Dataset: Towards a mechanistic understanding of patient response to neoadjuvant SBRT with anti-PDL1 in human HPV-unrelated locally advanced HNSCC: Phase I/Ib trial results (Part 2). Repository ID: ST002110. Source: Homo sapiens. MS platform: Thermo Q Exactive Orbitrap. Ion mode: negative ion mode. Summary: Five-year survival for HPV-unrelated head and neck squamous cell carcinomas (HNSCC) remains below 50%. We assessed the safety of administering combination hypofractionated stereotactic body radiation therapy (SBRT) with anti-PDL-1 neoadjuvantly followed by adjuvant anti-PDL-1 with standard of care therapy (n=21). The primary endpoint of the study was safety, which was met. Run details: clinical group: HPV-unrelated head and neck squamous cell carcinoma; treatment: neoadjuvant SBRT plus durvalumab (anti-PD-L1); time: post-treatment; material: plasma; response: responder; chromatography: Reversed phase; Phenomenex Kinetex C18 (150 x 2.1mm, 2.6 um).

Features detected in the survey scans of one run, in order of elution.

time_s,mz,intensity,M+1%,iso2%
113,94.924,1.0e4,-,-
113,169.122,2.7e4,-,-
113,223.028,2.2e4,-,-
113,225.149,1.9e4,-,-
114,449.254,1.6e5,26,-
114,507.223,7.5e4,-,-
114,209.118,4.5e4,-,-
114,299.186,2.2e4,-,-
114,117.044,8.6e3,-,-
114,566.346,1.7e5,28,-
114,138.018,1.3e5,-,-
114,580.362,1.1e5,34,-
114,254.176,6.2e4,-,-
114,345.192,5.2e4,-,-
114,325.166,4.1e4,-,-
114,227.165,2.8e4,-,-
114,508.339,1.8e4,-,-
114,636.349,1.5e4,-,-
114,281.176,1.0e4,-,-
114,311.117,8.9e3,-,-
115,453.190,2.2e5,-,-
115,240.160,2.0e5,13,-
115,263.129,1.4e5,-,-
115,201.149,1.1e5,-,-
115,237.098,1.1e5,-,-
115,283.104,9.3e4,-,-
115,365.164,7.5e4,-,-
115,161.099,6.8e4,-,-
115,151.039,6.1e4,-,-
115,558.333,6.0e4,22,23
115,135.944,5.9e4,-,-
115,283.264,4.9e4,18,-
115,343.176,4.7e4,-,-
115,197.807,4.3e4,-,-
115,315.181,4.1e4,-,-
115,844.607,2.8e4,51,-
115,392.976,2.6e4,-,-
115,842.591,2.5e4,54,-
115,137.939,2.4e4,-,-
115,248.973,2.2e4,-,-
115,168.029,1.9e4,-,-
115,419.151,1.7e4,-,-
115,132.899,1.6e4,-,-
115,125.096,1.6e4,-,-
115,199.804,1.5e4,-,-
115,857.675,1.3e4,-,-
115,189.094,1.2e4,-,-
115,443.242,1.1e4,-,-
115,775.597,1.1e4,-,-
115,871.690,1.0e4,-,-
115,311.186,1.0e4,-,-
115,444.142,9.8e3,-,-
115,640.292,9.6e3,-,-
115,737.539,9.2e3,-,-
115,104.017,8.7e3,-,-
115,403.252,8.1e3,-,-
115,773.582,8.0e3,-,-
115,790.561,8.0e3,-,-
115,222.120,5.1e4,-,-
115,295.086,3.3e4,-,-
115,195.810,3.0e4,-,-
115,468.289,1.6e4,-,-
115,267.160,1.3e4,-,-
115,407.265,1.2e4,-,-
115,800.545,9.6e3,-,-
115,351.203,2.0e5,18,-
115,802.561,1.8e5,43,30
115,595.289,1.7e5,-,-
115,272.127,1.4e5,-,-
115,816.576,1.2e5,45,27
115,747.566,8.8e4,41,12
115,235.082,7.9e4,-,-
115,761.582,6.9e4,35,14
115,453.271,6.4e4,-,-
115,830.592,5.0e4,44,23
115,826.561,4.9e4,41,-
115,163.075,3.6e4,-,-
115,83.049,3.3e4,-,-
115,840.576,3.0e4,-,-
115,211.133,2.9e4,-,-
115,357.123,2.8e4,-,-
115,327.218,2.1e4,-,-
115,241.181,2.1e4,-,-
115,829.580,2.1e4,-,-
115,556.321,2.0e4,-,-
115,200.137,1.8e4,-,-
115,745.550,1.8e4,45,-
115,79.955,1.8e4,-,-
115,868.607,1.7e4,-,-
115,594.377,1.7e4,-,-
115,792.532,1.5e4,-,-
115,341.174,1.2e4,-,-
115,219.088,1.2e4,-,-
115,482.254,1.2e4,-,-
115,313.202,1.2e4,-,-
115,259.191,1.1e4,-,-
115,403.289,1.1e4,-,-
115,789.613,1.1e4,-,-
115,389.274,1.0e4,-,-
115,119.016,9.2e3,-,-
116,150.001,1.1e5,-,-
116,291.200,2.0e5,16,-
116,401.218,9.8e4,-,-
116,213.113,5.8e4,-,-
116,239.067,4.2e4,-,-
116,256.192,3.4e4,-,-
116,581.239,1.5e4,-,-
116,585.352,1.1e4,-,-
117,759.566,1.5e4,-,-
117,309.174,2.1e5,13,-
117,129.091,2.0e5,7,-
117,141.091,9.5e4,-,-
117,480.309,9.0e4,25,-
117,279.164,8.2e4,-,-
117,255.160,5.9e4,-,-
117,283.191,5.9e4,-,-
117,152.034,4.2e4,-,-
117,269.176,2.8e4,-,-
117,429.180,2.3e4,-,-
117,272.187,2.2e4,-,-
117,196.134,2.0e4,-,-
117,411.170,2.0e4,-,-
117,268.192,1.9e4,-,-
117,454.273,1.6e4,-,-
117,366.166,1.5e4,-,-
117,223.133,1.4e4,-,-
117,287.223,1.4e4,-,-
117,841.580,1.3e4,-,-
117,608.393,1.1e4,-,-
117,306.200,9.7e3,-,-
117,622.333,9.2e3,-,-
118,530.302,1.2e5,23,30
118,305.215,8.5e4,-,-
118,597.305,5.7e4,-,-
118,557.321,3.0e4,-,-
118,608.318,1.7e4,-,-
118,612.261,1.6e4,-,-
118,215.165,9.6e4,-,-
118,353.200,8.5e4,-,-
118,323.190,2.8e4,-,-
118,371.138,1.5e4,-,-
119,199.133,1.5e5,-,-
119,112.987,1.1e5,-,-
119,270.208,1.3e5,14,-
119,257.176,8.6e4,11,-
119,213.149,8.0e4,11,-
119,599.321,6.9e4,-,-
119,177.091,4.5e4,-,-
119,307.195,3.6e4,-,-
119,285.207,2.7e4,-,-
119,367.216,2.1e4,-,-
119,366.221,2.0e4,-,-
119,443.196,1.1e4,-,-
119,284.195,1.0e4,-,-
119,269.212,9.7e3,-,-
119,311.186,8.4e3,-,-
119,520.393,7.5e3,-,-
119,412.172,5.9e3,-,-
120,603.302,6.6e4,-,-
120,281.176,8.5e3,-,-
120,793.536,6.6e3,-,-
120,556.318,3.6e4,-,-
120,583.337,1.4e4,-,-
120,506.323,1.2e4,-,-
121,277.145,1.4e4,-,-
121,229.181,2.5e4,-,-
121,279.160,2.2e4,-,-
121,391.289,1.1e4,-,-
121,377.290,1.0e4,-,-
121,237.149,8.6e3,-,-
121,794.532,4.7e3,-,-
122,828.576,3.3e4,-,-
122,854.592,2.1e4,48,-
122,776.545,1.2e4,-,-
122,819.550,7.8e3,-,-
122,367.261,6.2e3,-,-
122,737.539,6.1e3,-,-
122,805.579,2.1e4,-,-
122,167.107,2.0e4,-,-
122,405.268,1.7e4,-,-
123,631.334,8.6e4,-,-
123,311.223,3.0e4,-,-
123,425.185,1.4e4,-,-
123,112.050,1.0e4,-,-
123,155.107,9.9e3,-,-
124,271.191,2.1e4,-,-
124,293.176,1.0e5,-,-
124,128.011,4.1e4,-,-
125,175.098,7.2e3,-,-
125,282.207,4.1e4,-,-
125,148.070,9.1e3,-,-
126,227.165,8.3e4,-,-
126,149.082,1.3e4,-,-
126,103.016,1.6e5,-,-
126,114.008,4.6e4,-,-
126,313.238,2.4e4,-,-
126,519.390,1.9e4,-,-
126,149.054,1.0e4,-,-
127,84.019,1.5e4,-,-
128,169.122,5.6e4,-,-
